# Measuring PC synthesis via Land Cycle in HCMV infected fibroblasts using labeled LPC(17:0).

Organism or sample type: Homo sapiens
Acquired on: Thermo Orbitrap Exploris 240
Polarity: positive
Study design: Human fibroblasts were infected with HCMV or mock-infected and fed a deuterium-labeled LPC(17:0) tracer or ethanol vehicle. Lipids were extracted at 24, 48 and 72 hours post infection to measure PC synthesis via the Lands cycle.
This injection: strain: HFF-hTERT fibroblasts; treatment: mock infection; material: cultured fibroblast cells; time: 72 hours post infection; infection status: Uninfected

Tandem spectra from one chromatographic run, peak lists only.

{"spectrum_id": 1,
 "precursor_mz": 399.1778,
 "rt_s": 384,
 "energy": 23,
 "peak_list": [[57.0698, 1.1], [84.0127, 0.6], [116.1069, 1.4], [127.1121, 0.7], [134.1175, 2.0], [228.9628, 0.9], [333.9525, 0.5], [380.3517, 1.2], [381.3544, 0.8], [399.1776, 100.0]]}

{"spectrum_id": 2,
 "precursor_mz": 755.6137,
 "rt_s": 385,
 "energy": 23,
 "peak_list": [[111.9170, 11.1], [143.0575, 11.4], [184.0732, 100.0], [202.0891, 21.0], [206.9747, 14.1], [228.9666, 13.5], [262.0136, 11.1], [359.2067, 21.4], [471.3327, 31.7], [624.2216, 13.3], [697.5248, 24.2]]}

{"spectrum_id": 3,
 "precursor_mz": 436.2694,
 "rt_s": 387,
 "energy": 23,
 "peak_list": [[50.0670, 56.5], [59.0638, 49.6], [92.9726, 46.0], [221.1871, 49.9], [228.9612, 100.0], [269.8986, 58.6], [288.2332, 54.0], [298.1491, 45.4], [405.9568, 42.3]]}

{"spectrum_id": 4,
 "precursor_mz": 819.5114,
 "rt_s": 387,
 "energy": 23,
 "peak_list": [[184.0732, 2.5], [228.9597, 0.6], [228.9715, 0.7], [481.2330, 0.6], [819.5104, 100.0]]}

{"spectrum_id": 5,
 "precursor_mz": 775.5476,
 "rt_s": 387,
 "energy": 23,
 "peak_list": [[82.0110, 5.7], [82.1087, 5.5], [172.1171, 6.3], [184.0731, 100.0], [202.0891, 11.6], [241.9489, 6.8], [270.1171, 6.9], [339.2900, 17.9], [439.4356, 6.4], [552.3352, 7.2], [591.5305, 6.9], [754.6882, 6.1]]}

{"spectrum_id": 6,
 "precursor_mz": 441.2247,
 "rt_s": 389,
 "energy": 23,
 "peak_list": [[53.0771, 0.9], [214.9093, 0.8], [228.9602, 2.0], [245.0902, 0.9], [338.0461, 0.9], [441.2244, 100.0]]}

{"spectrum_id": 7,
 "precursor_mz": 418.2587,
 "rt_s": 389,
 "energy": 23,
 "peak_list": [[55.0261, 13.1], [88.0746, 14.3], [92.9840, 13.5], [202.0777, 100.0], [228.9730, 26.6], [269.1150, 14.1], [314.0255, 19.5], [317.7124, 15.7]]}

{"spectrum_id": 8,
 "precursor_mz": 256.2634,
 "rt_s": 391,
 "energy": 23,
 "peak_list": [[256.2633, 100.0]]}

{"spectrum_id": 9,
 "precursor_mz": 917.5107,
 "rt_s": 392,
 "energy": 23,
 "peak_list": [[133.0861, 0.9], [228.9696, 1.4], [286.9902, 22.2], [305.0012, 0.6], [603.4092, 0.7], [604.4131, 1.2], [647.2542, 0.6], [917.5110, 100.0]]}

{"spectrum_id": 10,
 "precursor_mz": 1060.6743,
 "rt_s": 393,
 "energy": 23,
 "peak_list": [[898.6194, 0.7], [1060.6744, 100.0]]}

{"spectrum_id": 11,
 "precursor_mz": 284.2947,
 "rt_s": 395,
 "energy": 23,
 "peak_list": [[284.2944, 100.0]]}

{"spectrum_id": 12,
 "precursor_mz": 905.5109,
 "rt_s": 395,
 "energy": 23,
 "peak_list": [[184.0735, 0.6], [228.9638, 0.5], [286.9901, 21.2], [473.2047, 0.5], [905.5105, 100.0]]}

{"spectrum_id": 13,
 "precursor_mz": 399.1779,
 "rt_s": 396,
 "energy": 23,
 "peak_list": [[56.9518, 0.6], [116.1068, 1.0], [134.1176, 2.1], [198.2188, 0.6], [228.9671, 1.6], [246.9079, 0.5], [380.3523, 0.9], [399.1776, 100.0]]}

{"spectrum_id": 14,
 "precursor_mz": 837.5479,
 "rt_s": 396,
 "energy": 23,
 "peak_list": [[184.0735, 100.0], [187.9143, 30.2], [228.9569, 59.4], [228.9706, 59.6], [243.7362, 30.8], [309.8419, 30.9], [577.5184, 65.0]]}

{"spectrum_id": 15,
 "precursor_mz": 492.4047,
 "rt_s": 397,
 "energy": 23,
 "peak_list": [[111.0682, 61.5], [142.0173, 68.3], [170.1907, 55.1], [202.0894, 100.0], [241.8075, 63.8], [302.2964, 56.0], [309.1704, 62.1], [353.9234, 51.3], [365.1182, 53.8], [449.2885, 58.8]]}

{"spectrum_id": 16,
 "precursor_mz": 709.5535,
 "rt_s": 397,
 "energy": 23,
 "peak_list": [[184.0733, 100.0], [709.5521, 21.8]]}

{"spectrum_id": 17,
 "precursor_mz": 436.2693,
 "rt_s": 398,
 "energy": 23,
 "peak_list": [[50.9266, 54.0], [53.9057, 52.9], [106.0131, 54.2], [113.1112, 56.2], [160.1764, 58.2], [168.2141, 59.0], [203.8659, 53.0], [228.9611, 100.0], [228.9731, 66.5], [255.7426, 52.9]]}

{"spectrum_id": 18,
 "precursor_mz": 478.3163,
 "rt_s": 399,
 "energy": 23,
 "peak_list": [[56.0531, 39.5], [174.7958, 46.7], [202.0660, 100.0], [213.7530, 47.6], [214.9852, 44.1], [292.2225, 45.8], [317.2614, 47.0]]}

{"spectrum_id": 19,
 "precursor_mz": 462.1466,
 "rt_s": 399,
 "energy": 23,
 "peak_list": [[54.9025, 49.9], [202.0894, 100.0], [228.9633, 93.9], [237.2641, 50.1], [238.1732, 55.6], [430.0883, 80.3]]}

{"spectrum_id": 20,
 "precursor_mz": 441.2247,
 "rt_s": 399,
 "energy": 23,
 "peak_list": [[222.8739, 0.9], [237.0313, 0.9], [290.7083, 0.9], [396.4689, 1.0], [419.6841, 0.9], [441.2244, 100.0]]}

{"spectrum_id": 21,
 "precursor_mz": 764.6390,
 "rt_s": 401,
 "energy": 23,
 "peak_list": [[184.0732, 2.7], [482.3835, 0.8], [500.3942, 4.8], [581.4523, 0.7], [705.4458, 0.8], [764.6382, 100.0]]}

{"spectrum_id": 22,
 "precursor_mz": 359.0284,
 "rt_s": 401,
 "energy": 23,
 "peak_list": [[61.9543, 10.1], [102.9968, 11.1], [116.8727, 10.3], [191.9291, 10.7], [228.9663, 13.2], [312.6727, 10.9], [342.0180, 100.0]]}

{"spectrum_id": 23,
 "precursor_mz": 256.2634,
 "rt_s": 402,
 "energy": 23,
 "peak_list": [[256.2632, 100.0]]}

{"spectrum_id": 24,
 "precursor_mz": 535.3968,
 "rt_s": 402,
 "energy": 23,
 "peak_list": [[369.2994, 0.7], [535.3962, 100.0]]}

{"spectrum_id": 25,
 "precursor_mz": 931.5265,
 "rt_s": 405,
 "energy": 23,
 "peak_list": [[203.0822, 0.8], [228.9689, 0.9], [244.9672, 0.5], [263.7968, 0.5], [286.9901, 20.2], [305.0009, 0.6], [485.2041, 0.6], [647.2582, 1.0], [681.3376, 0.5], [758.6664, 0.6], [789.8089, 0.6], [931.5263, 100.0]]}

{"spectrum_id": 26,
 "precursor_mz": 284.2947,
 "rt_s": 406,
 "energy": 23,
 "peak_list": [[284.2943, 100.0]]}

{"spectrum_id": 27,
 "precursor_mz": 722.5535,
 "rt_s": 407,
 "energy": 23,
 "peak_list": [[184.0732, 14.2], [185.0767, 0.7], [722.5527, 100.0]]}

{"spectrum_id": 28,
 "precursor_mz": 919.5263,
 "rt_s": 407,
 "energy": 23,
 "peak_list": [[202.0658, 0.5], [228.9589, 0.5], [228.9722, 0.5], [286.9901, 20.6], [649.2713, 0.6], [725.5562, 1.2], [919.5262, 100.0]]}

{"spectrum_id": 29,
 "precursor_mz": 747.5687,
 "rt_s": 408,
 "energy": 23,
 "peak_list": [[184.0733, 100.0], [747.5638, 25.1]]}

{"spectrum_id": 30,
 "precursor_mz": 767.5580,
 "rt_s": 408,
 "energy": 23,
 "peak_list": [[184.0733, 10.8], [228.9647, 2.1], [338.2689, 2.5], [582.5497, 100.0], [583.5550, 2.4], [644.4369, 5.2], [749.5334, 2.2]]}

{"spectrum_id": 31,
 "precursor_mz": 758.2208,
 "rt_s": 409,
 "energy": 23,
 "peak_list": [[146.9821, 4.1], [167.0557, 3.4], [184.0733, 100.0], [185.0771, 11.9], [221.0848, 5.1], [239.0954, 4.5], [281.0513, 10.0], [295.1032, 3.4], [299.0616, 29.6], [341.0170, 3.4], [355.0695, 14.3], [359.0288, 11.7], [415.0360, 12.8], [429.0883, 20.7], [503.1075, 18.5], [574.4832, 9.6], [698.4756, 11.6], [699.4834, 6.6]]}

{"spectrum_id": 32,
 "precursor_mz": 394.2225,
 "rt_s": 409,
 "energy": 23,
 "peak_list": [[50.9633, 51.8], [90.0182, 45.0], [202.0894, 100.0], [259.7263, 52.0], [343.3000, 42.6]]}

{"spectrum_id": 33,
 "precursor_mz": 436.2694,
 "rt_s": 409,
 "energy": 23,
 "peak_list": [[135.1423, 37.6], [135.9357, 32.7], [171.0070, 35.0], [175.1802, 33.2], [228.9707, 100.0], [299.1389, 36.4]]}

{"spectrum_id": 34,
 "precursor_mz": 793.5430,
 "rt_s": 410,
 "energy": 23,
 "peak_list": [[86.0964, 2.9], [184.0733, 37.0], [185.0766, 2.4], [542.4900, 5.3], [608.5646, 4.5], [666.4821, 49.8], [667.4860, 2.7], [706.4487, 3.3], [725.5554, 100.0], [726.5568, 4.6], [793.5454, 9.0]]}

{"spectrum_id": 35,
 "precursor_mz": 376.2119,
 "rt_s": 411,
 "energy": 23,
 "peak_list": [[55.6287, 100.0], [56.1071, 88.0], [62.0768, 98.4], [198.7725, 94.0], [221.2384, 84.6]]}

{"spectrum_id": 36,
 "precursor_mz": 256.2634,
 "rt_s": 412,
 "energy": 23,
 "peak_list": [[256.2631, 100.0]]}

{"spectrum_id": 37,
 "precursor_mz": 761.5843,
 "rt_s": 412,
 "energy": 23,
 "peak_list": [[184.0733, 100.0], [577.5184, 10.8], [761.5850, 24.6]]}

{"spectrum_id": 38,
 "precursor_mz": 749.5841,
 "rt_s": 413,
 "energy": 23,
 "peak_list": [[184.0732, 100.0], [749.5833, 22.6]]}

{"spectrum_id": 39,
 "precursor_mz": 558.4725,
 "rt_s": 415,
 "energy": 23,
 "peak_list": [[62.9097, 34.6], [74.0227, 33.6], [128.1017, 38.9], [228.9661, 72.7], [369.2994, 38.7], [397.3306, 85.4], [558.4654, 100.0]]}

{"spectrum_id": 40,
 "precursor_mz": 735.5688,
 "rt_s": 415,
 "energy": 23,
 "peak_list": [[184.0732, 100.0], [735.5672, 21.6]]}

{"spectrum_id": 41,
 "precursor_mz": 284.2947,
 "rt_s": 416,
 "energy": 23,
 "peak_list": [[284.2945, 100.0]]}

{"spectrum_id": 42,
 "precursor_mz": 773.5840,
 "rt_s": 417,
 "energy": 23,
 "peak_list": [[184.0732, 100.0], [590.5098, 2.1], [714.4651, 3.7], [773.5866, 25.4]]}

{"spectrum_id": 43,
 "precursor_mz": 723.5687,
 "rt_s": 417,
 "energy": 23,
 "peak_list": [[184.0733, 100.0], [723.5686, 23.9]]}

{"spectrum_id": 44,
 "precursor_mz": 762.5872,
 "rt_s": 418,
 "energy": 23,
 "peak_list": [[184.0732, 100.0], [185.0769, 11.0], [577.5181, 74.4], [578.5228, 4.1], [621.4869, 2.4], [762.5806, 23.7]]}

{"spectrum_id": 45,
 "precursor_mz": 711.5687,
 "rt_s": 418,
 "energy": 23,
 "peak_list": [[164.0085, 2.0], [184.0733, 100.0], [711.5674, 24.1]]}

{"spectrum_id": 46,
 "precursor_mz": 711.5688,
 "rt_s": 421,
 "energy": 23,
 "peak_list": [[164.0084, 7.8], [184.0733, 100.0], [185.0770, 5.1], [186.0783, 6.9], [228.9656, 16.2], [264.2682, 72.4], [282.2794, 5.4], [287.7699, 4.4], [318.0390, 3.7], [409.3732, 3.9], [504.5156, 5.3], [516.5112, 24.4], [531.4370, 4.2], [534.5235, 67.5], [573.4860, 53.8], [574.4890, 4.2], [671.4474, 8.2], [696.5755, 35.3]]}

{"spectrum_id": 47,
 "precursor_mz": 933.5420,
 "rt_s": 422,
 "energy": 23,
 "peak_list": [[268.9795, 0.5], [286.9901, 20.3], [487.2241, 0.6], [629.5492, 0.6], [649.2740, 0.5], [739.5710, 1.0], [933.5423, 100.0]]}

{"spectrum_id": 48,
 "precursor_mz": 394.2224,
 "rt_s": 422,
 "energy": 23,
 "peak_list": [[71.0673, 51.0], [81.0739, 51.9], [145.8917, 53.1], [194.0617, 46.1], [228.9701, 100.0], [315.9133, 49.4]]}

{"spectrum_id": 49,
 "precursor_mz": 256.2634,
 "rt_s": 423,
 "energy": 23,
 "peak_list": [[256.2632, 100.0]]}

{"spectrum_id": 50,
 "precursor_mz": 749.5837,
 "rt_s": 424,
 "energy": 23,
 "peak_list": [[184.0732, 100.0], [749.5836, 22.0]]}

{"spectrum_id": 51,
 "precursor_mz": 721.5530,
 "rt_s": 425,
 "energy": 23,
 "peak_list": [[184.0733, 30.2], [185.0770, 5.7], [186.0778, 3.8], [580.5339, 100.0], [581.5370, 3.6], [721.5544, 6.3]]}

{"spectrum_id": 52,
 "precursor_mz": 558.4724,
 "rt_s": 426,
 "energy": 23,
 "peak_list": [[80.0626, 27.0], [89.0598, 42.5], [188.1523, 32.1], [199.7643, 29.1], [212.9818, 30.3], [224.1097, 33.4], [277.0610, 30.1], [369.3008, 31.8], [375.2829, 33.8], [397.3314, 100.0]]}

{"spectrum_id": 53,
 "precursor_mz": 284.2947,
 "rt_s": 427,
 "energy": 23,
 "peak_list": [[284.2945, 100.0]]}

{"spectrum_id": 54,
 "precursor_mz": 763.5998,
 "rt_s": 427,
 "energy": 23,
 "peak_list": [[184.0731, 100.0], [578.5213, 2.8], [623.5023, 2.0], [763.5981, 23.2]]}

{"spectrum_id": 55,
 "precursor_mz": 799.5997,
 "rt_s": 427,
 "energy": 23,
 "peak_list": [[184.0732, 100.0], [195.0029, 3.7], [207.9981, 11.1], [592.5377, 2.4], [799.5980, 21.4]]}

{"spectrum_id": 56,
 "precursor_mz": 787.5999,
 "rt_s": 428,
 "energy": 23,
 "peak_list": [[184.0732, 100.0], [787.6011, 24.2]]}

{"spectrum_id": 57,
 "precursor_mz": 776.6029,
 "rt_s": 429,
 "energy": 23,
 "peak_list": [[184.0733, 81.7], [185.0770, 10.4], [591.5342, 100.0], [592.5376, 6.7], [635.5012, 3.4], [776.5998, 19.8]]}

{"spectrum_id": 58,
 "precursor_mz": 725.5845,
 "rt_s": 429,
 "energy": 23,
 "peak_list": [[184.0732, 100.0], [542.4894, 3.7], [666.4828, 14.7], [725.5828, 32.2]]}

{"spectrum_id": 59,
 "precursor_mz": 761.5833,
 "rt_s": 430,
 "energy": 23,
 "peak_list": [[184.0733, 100.0], [185.0770, 18.1], [186.0777, 12.1], [761.5805, 29.9]]}

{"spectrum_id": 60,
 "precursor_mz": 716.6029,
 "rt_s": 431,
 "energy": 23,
 "peak_list": [[184.0733, 100.0], [325.2737, 2.1], [536.5396, 13.6], [554.5506, 7.6], [575.5029, 61.1], [576.5063, 7.3]]}
